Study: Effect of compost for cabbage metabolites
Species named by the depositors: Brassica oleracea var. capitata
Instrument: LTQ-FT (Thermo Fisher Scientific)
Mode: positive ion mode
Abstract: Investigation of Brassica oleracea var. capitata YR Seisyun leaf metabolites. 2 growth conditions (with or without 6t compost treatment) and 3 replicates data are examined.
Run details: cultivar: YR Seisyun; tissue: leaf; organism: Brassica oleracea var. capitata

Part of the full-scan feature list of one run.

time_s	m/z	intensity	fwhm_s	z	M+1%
185	405.196	2.9e4	6	-	-
185	405.447	2.2e4	6	-	-
185	810.342	2.1e4	6	-	-
185	811.440	1.6e4	6	-	-
185	269.948	1.6e4	6	-	-
185	818.396	1.6e4	6	2	83
185	811.877	1.5e4	6	-	-
185	405.460	1.5e4	6	-	-
185	1362.767	1.3e4	5	-	-
185	308.997	1.2e4	21	-	-
185	154.001	1.2e4	8	-	-
185	405.451	9.6e3	6	-	-
185	819.918	9.4e3	7	-	-
185	550.836	8.9e3	15	-	-
185	305.136	8.5e3	6	-	-
185	267.946	8.0e3	8	-	-
185	308.009	7.8e3	6	-	-
197	380.034	1.3e4	12	1	29
197	1124.722	1.3e4	183	-	-
199	309.005	4.4e4	13	1	10
199	304.643	2.8e4	10	-	-
199	235.183	2.3e4	9	-	-
199	304.648	8.0e3	9	-	-
201	378.040	9.1e3	18	-	-
202	811.901	1.7e4	18	-	-
202	309.986	9.7e3	25	-	-
202	1233.547	7.7e3	18	-	-
209	609.238	4.1e4	12	1	14
209	810.938	4.1e4	23	2	51
209	380.032	3.4e4	21	-	-
209	1119.727	3.0e4	18	1	38
209	641.271	3.0e4	9	1	24
209	810.338	2.7e4	9	2	94
209	1362.265	2.7e4	9	-	-
209	810.956	2.1e4	18	-	-
209	269.948	1.9e4	13	-	-
209	307.989	1.7e4	9	-	-
209	1102.636	1.6e4	18	-	-
209	405.460	1.4e4	19	-	-
209	1080.888	1.2e4	16	3	102
